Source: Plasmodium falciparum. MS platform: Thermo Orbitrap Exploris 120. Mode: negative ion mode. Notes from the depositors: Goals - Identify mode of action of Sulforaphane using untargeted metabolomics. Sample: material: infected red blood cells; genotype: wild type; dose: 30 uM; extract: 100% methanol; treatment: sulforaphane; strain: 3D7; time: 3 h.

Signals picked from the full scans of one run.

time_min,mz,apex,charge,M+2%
6.04,182.989,2.9e6,-,-
6.06,810.530,3.6e6,-,-
6.06,112.986,3.2e6,-,-
6.06,863.566,2.7e6,-,-
6.06,114.936,1.9e6,-,-
6.06,179.989,1.7e6,-,-
6.06,861.550,8.7e5,-,-
6.06,116.934,8.2e5,-,-
6.06,834.530,7.9e5,-,-
6.08,760.514,1.6e6,-,-
6.08,787.533,1.4e6,-,-
6.08,835.534,1.2e6,1,-
6.08,673.482,1.0e6,1,7
6.11,788.545,7.1e6,1,11
6.11,811.533,1.7e6,1,22
6.11,822.586,1.4e6,1,14
6.11,864.569,1.4e6,-,-
6.12,763.561,8.4e6,1,9
6.12,873.671,6.6e6,1,-
6.12,875.686,5.6e6,1,15
6.12,848.603,4.2e6,1,13
6.12,786.530,3.0e6,-,-
6.12,794.556,2.4e6,1,12
6.12,847.655,2.3e6,1,17
6.12,791.592,1.1e6,1,20
6.12,701.513,1.0e6,1,12
6.14,729.521,1.5e7,1,8
6.14,743.537,9.3e6,1,10
6.14,757.552,3.8e6,1,10
6.14,399.188,8.3e5,1,-
6.14,735.530,7.6e5,-,-
6.15,248.080,9.9e5,-,-
6.15,745.513,7.5e5,1,33
6.17,487.306,1.1e7,1,32
6.17,371.157,3.8e6,1,10
6.17,689.462,1.1e6,-,-
6.18,451.329,2.4e8,1,3
6.18,225.161,1.4e8,1,1
6.18,677.497,1.1e8,1,9
6.18,385.234,8.4e7,1,2
6.18,513.330,7.6e7,1,2
6.18,739.498,6.2e7,1,9
6.18,178.067,3.3e7,-,-
6.18,185.075,3.0e7,2,-
6.18,192.083,1.7e7,2,-
6.18,237.125,1.2e7,1,-
6.18,391.285,8.8e6,1,-
6.18,181.992,8.2e6,-,-
6.18,611.403,6.1e6,1,-
6.18,75.278,5.1e6,-,-
6.18,115.076,4.6e6,-,-
6.18,357.141,4.4e6,-,-
6.18,599.320,4.2e6,1,-
6.18,199.090,4.1e6,2,-
6.18,202.079,3.9e6,-,-
6.18,615.240,3.7e6,1,55
6.18,527.345,3.7e6,1,-
6.18,524.327,3.6e6,-,-
6.18,242.176,3.1e6,-,-
6.18,634.325,3.1e6,1,-
6.18,753.514,3.1e6,-,-
6.18,82.167,3.0e6,-,-
6.18,179.065,2.6e6,-,-
6.18,404.235,2.4e6,-,-
6.18,591.344,2.0e6,1,-
6.18,75.390,1.9e6,-,-
6.18,556.325,1.9e6,1,-
6.18,186.073,1.9e6,-,-
6.18,171.066,1.9e6,-,-
6.18,452.279,1.8e6,1,-
6.18,411.243,1.8e6,-,-
6.18,837.571,1.7e6,-,-
6.18,91.022,1.7e6,-,-
6.18,162.903,1.4e6,-,-
6.18,154.087,1.3e6,-,-
6.18,584.357,1.3e6,-,-
6.18,275.186,1.3e6,-,-
6.18,214.145,1.2e6,-,-
6.18,82.279,1.1e6,-,-
6.18,531.836,1.1e6,-,-
6.18,193.080,1.0e6,-,-
6.18,227.092,1.0e6,-,-
6.18,480.310,9.3e5,1,-
6.18,478.294,9.2e5,-,-
6.18,173.082,9.1e5,-,-
6.18,597.305,9.0e5,-,-
6.18,571.289,9.0e5,-,-
6.18,164.900,8.6e5,-,-
6.18,494.335,8.6e5,-,-
6.18,623.349,8.3e5,-,-
6.18,171.103,7.9e5,-,-
6.18,187.098,7.9e5,-,-
6.18,189.113,7.5e5,-,-
6.20,353.049,2.0e7,1,4
6.20,75.009,1.3e7,-,-
6.20,522.284,8.3e6,1,-
6.20,121.030,8.3e6,1,-
6.20,805.386,7.7e6,1,9
6.20,524.300,5.0e6,1,-
6.20,313.119,1.5e6,-,-
6.20,1031.554,1.5e6,1,-
6.20,520.268,1.4e6,-,-
6.20,544.269,1.4e6,-,-
6.20,187.061,1.2e6,-,-
6.20,101.061,1.1e6,-,-
6.20,298.190,1.1e6,-,-
6.20,498.257,8.7e5,-,-
6.20,667.925,8.7e5,-,-
6.20,201.077,7.4e5,-,-
6.21,528.268,1.3e7,1,-
6.21,474.236,6.4e6,1,-
6.21,133.087,4.2e6,-,-
6.21,597.387,2.2e6,1,-
6.21,577.328,1.5e6,1,-
6.21,190.054,8.6e5,-,-
6.21,470.255,7.4e5,2,-
6.23,514.324,6.9e6,1,4
6.23,138.056,3.3e6,-,-
6.24,713.474,7.7e5,1,-
6.52,94.981,1.0e6,-,-
6.55,75.009,5.0e6,-,-
6.61,91.022,1.5e6,-,-
6.70,91.022,1.4e6,-,-
6.77,91.022,1.5e6,-,-
7.03,91.022,1.4e6,-,-
7.15,94.981,1.2e6,-,-
7.26,166.054,1.5e6,1,-
7.26,94.981,1.3e6,-,-
7.31,371.219,3.5e6,1,2
7.47,563.312,3.0e6,1,5
7.49,237.091,2.9e7,-,-
7.49,609.318,9.1e5,-,-
7.62,91.022,1.7e6,-,-
7.69,915.596,2.7e6,-,-
7.73,415.183,2.5e6,1,2
7.73,91.022,1.4e6,-,-
7.73,76.604,7.8e5,-,-
7.75,94.981,1.2e6,-,-
7.76,89.024,4.7e6,-,-
7.76,916.600,1.5e6,-,-
7.76,623.333,7.5e5,-,-
7.78,653.282,2.9e6,1,3
7.78,497.172,9.0e5,-,-
7.79,164.072,1.1e6,-,-
7.82,89.024,1.3e7,-,-
7.82,76.604,8.6e5,-,-
7.84,128.035,1.4e6,-,-
7.87,691.434,1.1e6,-,-
7.91,128.035,1.7e6,-,-
7.93,89.024,2.7e7,-,-
7.97,89.024,2.8e7,1,-
8.00,135.031,1.7e6,1,-
8.02,535.290,2.7e6,1,33
8.02,91.022,1.2e6,-,-
8.02,485.192,1.2e6,1,-
8.06,89.024,1.9e7,-,-
8.08,128.035,5.4e6,-,-
8.12,237.083,1.5e6,-,-
8.16,128.035,6.5e6,1,-
8.19,237.080,7.5e5,-,-
8.23,238.092,9.5e5,-,-
8.25,299.092,7.6e5,1,-
8.26,130.087,4.3e6,1,-
8.26,951.388,1.1e6,-,-
8.28,237.091,2.7e8,1,4
8.28,475.190,4.2e7,1,8
8.28,713.289,1.7e6,1,13
8.32,237.099,2.0e6,-,-
8.32,238.089,1.0e6,-,-
8.32,477.196,8.1e5,-,-
8.35,237.101,1.2e6,-,-
8.41,689.428,1.8e7,-,-
8.41,259.130,9.0e5,-,-
8.41,76.604,8.4e5,-,-
8.43,146.046,1.2e6,-,-
8.49,690.431,6.4e6,-,-
8.49,497.229,9.2e5,1,-
8.49,76.604,8.1e5,-,-
8.52,497.172,9.9e5,-,-
8.53,448.179,1.6e6,1,8
8.55,620.272,1.1e6,1,5
8.56,146.046,2.4e6,1,-
8.56,94.981,1.4e6,-,-
8.63,382.173,2.0e6,1,2
8.64,130.087,4.5e6,1,-
8.66,488.309,8.0e5,1,-
8.67,91.022,1.4e6,1,-
8.69,513.329,1.7e6,-,-
8.69,94.981,1.6e6,-,-
8.70,451.329,5.8e6,1,-
8.70,487.306,3.2e6,-,-
8.70,489.303,1.1e6,1,-
8.79,171.066,2.0e6,-,-
8.79,166.054,1.9e6,-,-
8.79,94.981,1.6e6,-,-
8.86,729.521,3.7e6,1,9
8.86,743.537,2.5e6,1,-
8.86,569.265,1.1e6,1,-
8.86,757.552,9.7e5,-,-
8.89,91.022,1.5e6,-,-
8.93,332.146,1.3e6,1,-
8.93,694.193,8.2e5,1,22
9.01,152.535,1.1e6,2,-
9.02,89.024,2.3e6,-,-
9.07,483.105,4.7e7,1,13
9.07,306.076,3.2e7,1,4
9.07,203.082,9.8e5,-,-
9.08,967.217,3.3e6,1,31
9.08,272.089,7.6e5,1,-
9.10,152.535,1.3e6,2,-
9.10,91.022,1.2e6,-,-
9.26,91.022,1.7e6,-,-
9.28,514.325,2.9e7,1,4
9.28,740.493,3.5e6,1,9
9.30,166.054,1.7e6,-,-
9.37,166.054,1.8e6,-,-
9.39,94.981,2.0e6,-,-
9.42,166.054,1.8e6,-,-
9.55,451.329,5.7e6,-,-
9.55,729.521,3.4e6,-,-
9.55,743.537,2.2e6,1,-
9.55,489.303,1.2e6,1,-
9.57,513.329,1.8e6,-,-
9.62,116.072,2.8e6,-,-
9.62,677.497,1.8e6,1,-
9.63,94.981,2.1e6,-,-
9.63,452.332,1.5e6,1,2
9.66,487.306,3.7e6,1,-
9.66,290.088,1.2e6,1,-
9.72,177.040,3.1e6,1,1
9.72,114.056,8.8e5,-,-
9.77,730.524,1.5e6,-,-
9.77,629.377,1.2e6,-,-
9.77,757.552,8.9e5,-,-
9.80,114.056,1.3e6,1,-
9.83,245.043,1.3e6,1,-
9.87,569.265,1.9e6,-,-
9.90,287.052,1.3e6,1,-
10.01,325.115,1.1e6,-,-
10.03,383.114,1.0e6,1,4
10.04,135.030,3.6e6,-,-
10.10,191.056,7.7e5,1,-
10.12,180.067,2.6e6,1,-
10.18,179.056,6.4e6,1,1
10.19,94.981,2.3e6,-,-
10.23,246.062,5.0e6,1,1
10.30,346.056,2.8e6,1,1
10.33,73.568,1.1e6,-,-
10.36,994.158,2.2e6,1,2
10.36,994.659,1.1e6,1,-
10.38,662.102,2.3e7,1,5
10.38,540.054,7.5e6,1,4
10.38,73.568,1.2e6,-,-
10.41,993.657,2.8e6,-,-
10.47,121.041,2.0e6,1,-
10.51,488.236,7.2e5,1,-
10.59,231.099,1.7e6,1,-
10.59,471.105,1.7e6,1,3
10.59,166.054,9.3e5,-,-
10.61,514.325,5.0e6,1,4
10.64,245.078,1.5e6,1,-
10.65,663.086,1.1e6,1,8
10.67,569.265,1.4e6,1,5
10.67,116.929,1.1e6,-,-
10.71,475.255,7.3e5,1,-
10.73,181.072,3.5e7,1,1
10.73,94.981,2.8e6,-,-
10.73,203.054,9.3e5,1,-
10.76,371.137,2.3e7,1,2
10.76,195.051,2.3e7,1,1
10.76,370.140,5.7e6,-,-
10.76,277.184,2.8e6,-,-
10.76,275.089,2.7e6,1,-
10.76,217.048,2.0e6,-,-
10.80,459.263,3.2e6,1,4
10.80,249.055,2.8e6,1,4
10.80,385.116,2.6e6,-,-
10.80,165.040,2.4e6,1,-
10.80,473.279,2.1e6,1,-
10.80,165.019,1.9e6,-,-
10.82,291.200,1.7e6,1,-
10.82,355.105,8.9e5,1,-
10.82,487.295,8.6e5,1,-
10.83,328.058,1.3e6,-,-
10.88,306.076,5.7e7,1,4
10.88,231.062,3.1e6,1,-
10.88,635.143,1.2e6,1,-
10.89,613.161,3.5e6,1,7
10.89,188.056,1.3e6,-,-
10.94,94.981,2.5e6,-,-
10.95,261.073,1.7e7,1,1
10.97,96.970,2.2e6,-,-
10.98,489.143,9.4e5,1,4
11.03,304.115,8.1e5,1,-
11.05,96.970,8.8e6,-,-
11.06,244.059,4.2e6,1,3
11.06,94.981,1.8e6,-,-
11.06,118.051,1.7e6,1,-
11.06,134.895,1.7e6,-,-
11.06,78.959,1.3e6,-,-
11.06,548.191,8.1e5,1,-
11.06,280.036,7.5e5,-,-
11.08,182.059,3.1e6,1,-
11.08,98.967,1.1e6,-,-
11.08,132.868,8.3e5,-,-
11.11,78.959,1.4e6,-,-
11.12,228.051,1.3e6,1,-
11.14,246.062,1.6e7,1,1
11.14,197.808,1.3e7,1,51
11.14,195.811,9.8e6,1,-
11.14,201.802,1.2e6,-,-
11.15,247.094,3.8e6,1,-
11.17,488.309,1.2e7,-,-
11.17,218.035,4.5e6,1,30
11.17,168.043,3.6e6,1,-
11.17,98.967,3.3e6,-,-
11.18,132.868,1.3e6,-,-
11.18,367.105,9.0e5,1,-
11.20,134.895,3.5e6,-,-
11.20,160.842,1.1e6,-,-
11.23,89.024,2.2e6,-,-
11.24,487.306,4.6e7,-,-
11.24,489.303,1.5e7,1,-
11.24,383.100,8.1e5,-,-
11.26,329.112,1.2e6,1,-
11.27,102.056,1.2e6,-,-
11.29,146.046,5.3e7,1,1
11.29,215.033,3.5e7,1,34
11.30,96.970,1.4e7,1,36
11.30,171.006,1.2e7,-,-
11.30,371.219,4.8e6,-,-
11.30,128.035,2.2e6,-,-
11.32,426.022,1.3e6,-,-
11.33,96.970,1.3e7,1,1
11.33,277.184,1.3e6,1,6
11.35,385.234,3.3e6,-,-
11.35,318.060,1.4e6,1,-
11.35,523.077,8.7e5,1,37
11.36,329.153,1.1e6,-,-
11.36,429.058,9.4e5,1,-
11.36,372.222,8.7e5,-,-
11.38,421.211,1.5e6,1,-
11.39,171.006,1.8e7,1,1
11.39,98.967,5.0e6,-,-
11.41,713.474,1.6e7,1,33
11.41,298.070,1.1e7,1,1
11.41,293.176,3.3e6,1,-
11.41,343.020,1.8e6,1,-
11.41,275.054,1.5e6,1,33
11.41,167.837,7.8e5,-,-
11.41,79.276,7.5e5,-,-
11.41,248.984,7.3e5,-,-
11.42,145.062,8.1e6,1,-
11.42,377.086,7.2e5,1,-
11.44,606.075,2.8e6,1,5
11.46,162.839,1.9e6,-,-
11.49,89.024,3.7e6,1,2
11.49,112.986,1.0e6,-,-
11.49,237.124,9.2e5,-,-
11.50,243.099,2.0e6,-,-
11.50,267.072,1.0e6,1,-
11.52,323.029,6.8e6,1,2
11.52,322.055,1.6e6,-,-
11.52,132.868,1.1e6,-,-
11.52,169.834,1.0e6,-,-
11.53,132.030,3.4e7,1,1
11.53,96.970,1.0e7,-,-
11.53,261.138,3.1e6,-,-
11.53,94.981,1.9e6,-,-
11.53,88.040,1.2e6,-,-
11.53,263.135,1.0e6,-,-
11.53,167.837,8.6e5,-,-
11.56,261.038,7.7e6,1,2
11.59,197.808,6.2e7,-,-
11.59,195.811,4.9e7,-,-
11.59,199.805,3.1e7,1,21
11.59,134.895,2.2e7,-,-
11.59,160.842,8.5e6,-,-
11.59,162.839,8.3e6,-,-
11.59,136.892,7.4e6,-,-
11.59,232.046,3.2e6,1,-
11.59,164.836,2.7e6,-,-
11.59,259.022,2.6e6,1,-
11.59,193.816,2.6e6,-,-
11.59,135.895,2.2e6,-,-
11.59,198.808,1.2e6,-,-
11.59,194.906,9.9e5,-,-
11.59,132.900,9.1e5,-,-
11.59,584.367,9.0e5,1,-
11.59,179.842,7.8e5,-,-
11.59,196.811,7.7e5,-,-
11.62,131.046,1.1e6,-,-
11.65,347.040,8.4e5,1,-
11.71,94.981,3.0e6,-,-
11.71,286.079,1.3e6,1,-
11.71,166.054,7.4e5,1,-
11.73,131.046,3.3e6,1,-
11.74,147.030,2.2e6,-,-
11.74,194.906,8.5e5,-,-
11.74,165.019,8.3e5,-,-
